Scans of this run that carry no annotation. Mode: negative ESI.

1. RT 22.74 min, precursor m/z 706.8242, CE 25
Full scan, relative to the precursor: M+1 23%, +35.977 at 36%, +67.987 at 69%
{112.9849, 25.0%}, {174.9565, 27.3%}, {213.9149, 23.4%}, {241.7492, 9.0%}, {301.9022, 8.7%}, {304.9156, 100.0%}, {431.1782, 8.6%}, {434.8739, 88.1%}, {502.8677, 10.0%}

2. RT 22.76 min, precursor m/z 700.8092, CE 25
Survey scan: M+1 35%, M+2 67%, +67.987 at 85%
{94.0594, 11.9%}, {112.9855, 38.3%}, {174.9557, 25.6%}, {217.9598, 15.7%}, {304.9155, 100.0%}, {434.8738, 45.5%}, {534.2026, 12.8%}, {564.8329, 15.8%}

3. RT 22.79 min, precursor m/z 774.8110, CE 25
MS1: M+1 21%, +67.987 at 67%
{112.9849, 25.9%}, {174.9557, 21.7%}, {213.9655, 28.3%}, {213.9877, 28.5%}, {304.9142, 76.8%}, {378.7878, 16.7%}, {434.8723, 100.0%}

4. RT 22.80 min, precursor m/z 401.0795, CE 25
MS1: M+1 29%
{112.9850, 66.7%}, {159.0733, 20.7%}, {174.9553, 41.7%}, {248.9036, 49.9%}, {264.8738, 39.3%}, {264.9365, 46.1%}, {286.9579, 23.6%}, {313.0992, 38.1%}, {331.1106, 100.0%}, {332.8656, 29.1%}, {357.0876, 60.4%}

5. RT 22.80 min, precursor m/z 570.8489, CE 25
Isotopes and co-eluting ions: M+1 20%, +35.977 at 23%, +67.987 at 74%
{75.9530, 3.6%}, {174.9558, 36.1%}, {242.2955, 3.1%}, {288.9358, 4.5%}, {304.9150, 100.0%}, {366.8936, 3.9%}, {394.7793, 3.5%}, {434.8743, 33.4%}, {444.7022, 4.0%}, {550.5914, 3.7%}

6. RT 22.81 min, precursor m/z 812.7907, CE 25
{83.8838, 33.3%}, {112.9846, 58.8%}, {150.9523, 32.7%}, {195.9445, 32.7%}, {213.9357, 100.0%}, {387.0147, 41.6%}, {612.6873, 34.0%}

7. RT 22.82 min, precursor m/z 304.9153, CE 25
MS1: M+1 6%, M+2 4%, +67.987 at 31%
{146.9608, 17.1%}, {174.9559, 100.0%}, {304.9153, 3.4%}

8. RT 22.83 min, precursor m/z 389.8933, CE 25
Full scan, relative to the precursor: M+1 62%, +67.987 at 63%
{147.5238, 19.7%}, {157.3292, 21.5%}, {174.9556, 28.0%}, {191.9465, 100.0%}, {213.7005, 81.0%}, {287.5006, 24.2%}, {321.9028, 24.9%}, {352.5500, 22.9%}

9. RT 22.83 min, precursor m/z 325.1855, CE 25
{108.9233, 11.6%}, {144.9426, 7.5%}, {146.9612, 13.1%}, {156.1991, 5.9%}, {174.9562, 22.0%}, {178.9500, 8.6%}, {188.9502, 6.5%}, {189.0083, 36.6%}, {205.8086, 5.7%}, {217.9582, 8.9%}, {282.8804, 9.2%}, {325.1856, 100.0%}

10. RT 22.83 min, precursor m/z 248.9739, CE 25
{112.9850, 79.2%}, {180.9104, 59.1%}, {180.9733, 2.4%}, {198.9246, 3.5%}, {248.9741, 100.0%}

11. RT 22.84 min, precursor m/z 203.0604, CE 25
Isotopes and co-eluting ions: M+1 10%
{114.9379, 5.9%}, {118.9655, 8.6%}, {156.9994, 5.2%}, {158.9973, 4.6%}, {161.0130, 100.0%}, {203.0605, 23.8%}

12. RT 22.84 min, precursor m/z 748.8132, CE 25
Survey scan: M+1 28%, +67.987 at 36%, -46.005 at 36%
{112.9852, 44.5%}, {174.9563, 28.1%}, {175.8367, 17.1%}, {265.1356, 18.5%}, {274.7497, 17.6%}, {278.9156, 29.5%}, {336.3547, 16.1%}, {408.8757, 100.0%}, {450.3021, 19.5%}, {476.8637, 54.7%}, {678.9748, 16.7%}

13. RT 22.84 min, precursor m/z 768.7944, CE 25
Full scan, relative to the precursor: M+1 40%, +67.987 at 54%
{112.9852, 53.3%}, {143.0610, 21.7%}, {170.1131, 21.4%}, {174.9571, 49.2%}, {215.1513, 43.8%}, {276.8552, 19.6%}, {304.9159, 100.0%}, {434.8742, 48.7%}, {564.8321, 51.9%}

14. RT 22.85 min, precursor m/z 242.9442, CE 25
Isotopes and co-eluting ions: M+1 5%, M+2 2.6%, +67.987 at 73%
{146.9608, 27.8%}, {174.9560, 100.0%}

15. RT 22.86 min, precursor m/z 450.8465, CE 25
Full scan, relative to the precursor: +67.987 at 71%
{92.7338, 17.7%}, {94.3130, 18.3%}, {108.8133, 17.6%}, {112.1903, 18.0%}, {174.9557, 100.0%}, {215.3429, 32.1%}, {217.3696, 20.0%}, {300.9522, 22.0%}, {304.9145, 53.6%}

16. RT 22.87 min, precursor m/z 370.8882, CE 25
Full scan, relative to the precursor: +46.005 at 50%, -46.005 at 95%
{138.1150, 15.3%}, {166.9243, 100.0%}, {174.9557, 66.3%}, {234.9124, 22.3%}, {335.7888, 16.0%}

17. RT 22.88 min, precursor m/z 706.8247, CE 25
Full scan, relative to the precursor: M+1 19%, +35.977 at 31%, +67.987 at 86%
{102.9563, 10.3%}, {112.9849, 21.8%}, {129.9753, 7.4%}, {174.9557, 31.2%}, {213.8300, 26.2%}, {288.9377, 11.3%}, {301.9016, 14.6%}, {304.9153, 100.0%}, {328.9435, 7.8%}, {383.9146, 7.4%}, {413.7976, 8.8%}, {434.8745, 84.7%}, {502.8678, 12.9%}, {589.8807, 8.1%}

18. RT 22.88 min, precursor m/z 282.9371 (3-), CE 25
{79.6399, 12.2%}, {79.9649, 14.1%}, {130.8809, 12.2%}, {132.6680, 13.2%}, {146.9610, 100.0%}, {149.3468, 11.4%}, {152.9789, 29.7%}, {174.9555, 19.7%}, {214.9500, 22.9%}, {254.8812, 34.8%}, {265.4335, 12.4%}, {352.8232, 13.2%}, {625.2657, 13.9%}, {642.5302, 13.1%}

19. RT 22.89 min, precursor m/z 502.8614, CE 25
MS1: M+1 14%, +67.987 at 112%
{102.9559, 3.4%}, {169.0544, 3.1%}, {174.9558, 46.1%}, {201.1169, 3.0%}, {304.9152, 100.0%}, {366.8953, 4.5%}, {406.4986, 3.7%}, {408.2407, 3.3%}, {434.8736, 15.2%}

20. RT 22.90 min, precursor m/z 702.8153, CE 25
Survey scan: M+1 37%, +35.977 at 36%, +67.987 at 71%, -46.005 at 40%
{112.9848, 97.1%}, {174.9569, 40.3%}, {214.0197, 100.0%}, {247.0229, 33.5%}, {278.9149, 37.8%}, {294.8865, 67.9%}, {301.9406, 55.5%}, {304.9145, 74.5%}, {343.9682, 33.9%}, {430.7990, 42.3%}, {498.7846, 63.8%}

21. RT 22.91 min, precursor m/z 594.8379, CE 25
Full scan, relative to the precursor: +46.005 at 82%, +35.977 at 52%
{174.9559, 86.7%}, {255.6571, 34.3%}, {304.9160, 100.0%}, {322.9045, 42.6%}

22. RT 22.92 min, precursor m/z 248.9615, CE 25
{112.9849, 100.0%}, {136.9318, 3.2%}, {180.9102, 71.4%}, {198.9219, 7.1%}, {220.9090, 3.2%}

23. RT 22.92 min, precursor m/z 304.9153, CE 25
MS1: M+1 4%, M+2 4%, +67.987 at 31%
{146.9608, 17.0%}, {174.9560, 100.0%}, {304.9147, 3.3%}

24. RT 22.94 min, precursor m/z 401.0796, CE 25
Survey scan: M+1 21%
{112.9849, 87.9%}, {174.9561, 44.0%}, {248.9023, 58.4%}, {264.8756, 32.2%}, {264.9366, 46.9%}, {313.0987, 28.0%}, {328.3096, 26.0%}, {331.1104, 90.0%}, {332.8643, 27.5%}, {333.0031, 28.1%}, {357.0894, 100.0%}

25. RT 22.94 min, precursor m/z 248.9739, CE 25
{112.9849, 75.4%}, {180.9103, 49.3%}, {180.9726, 3.1%}, {198.9217, 4.8%}, {248.9740, 100.0%}

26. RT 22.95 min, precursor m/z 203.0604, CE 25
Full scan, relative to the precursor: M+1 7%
{114.9377, 5.8%}, {118.9654, 9.3%}, {156.9989, 4.0%}, {158.9976, 4.8%}, {161.0129, 100.0%}, {203.0604, 22.2%}

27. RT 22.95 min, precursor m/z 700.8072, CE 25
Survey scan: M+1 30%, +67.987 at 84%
{112.9849, 37.8%}, {148.9519, 12.0%}, {174.9555, 38.2%}, {214.0843, 13.8%}, {214.1047, 23.8%}, {301.9053, 18.4%}, {304.9149, 100.0%}, {434.8765, 36.4%}, {564.8362, 22.6%}

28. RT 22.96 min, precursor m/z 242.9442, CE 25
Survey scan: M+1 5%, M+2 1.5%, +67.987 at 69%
{146.9608, 25.7%}, {174.9559, 100.0%}

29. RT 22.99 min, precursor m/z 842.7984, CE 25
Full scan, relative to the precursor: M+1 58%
{75.8795, 34.4%}, {105.0226, 36.9%}, {112.9850, 36.5%}, {168.2193, 31.5%}, {304.9144, 100.0%}, {401.6807, 38.1%}, {434.8748, 67.4%}, {502.8609, 46.9%}, {602.0473, 33.3%}, {701.1700, 32.5%}

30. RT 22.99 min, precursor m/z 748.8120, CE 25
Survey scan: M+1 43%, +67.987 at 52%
{96.9525, 19.1%}, {106.0043, 15.0%}, {109.1395, 18.4%}, {110.9705, 15.9%}, {112.9851, 42.5%}, {124.0055, 15.5%}, {174.9562, 25.9%}, {201.8904, 17.2%}, {278.9160, 27.4%}, {408.8742, 100.0%}, {476.8610, 62.6%}, {517.8865, 28.1%}, {519.4215, 16.8%}

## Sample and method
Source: Homo sapiens
Acquired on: ABI Sciex 6600 TripleTOF
Preparation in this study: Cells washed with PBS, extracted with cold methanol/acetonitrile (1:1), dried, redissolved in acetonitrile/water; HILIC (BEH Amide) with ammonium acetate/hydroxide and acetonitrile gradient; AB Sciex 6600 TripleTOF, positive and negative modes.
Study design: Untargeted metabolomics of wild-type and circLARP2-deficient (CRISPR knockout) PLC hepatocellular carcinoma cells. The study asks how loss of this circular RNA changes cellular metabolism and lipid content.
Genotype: wild type
Strain: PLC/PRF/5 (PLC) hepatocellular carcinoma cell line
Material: Cultured cells
This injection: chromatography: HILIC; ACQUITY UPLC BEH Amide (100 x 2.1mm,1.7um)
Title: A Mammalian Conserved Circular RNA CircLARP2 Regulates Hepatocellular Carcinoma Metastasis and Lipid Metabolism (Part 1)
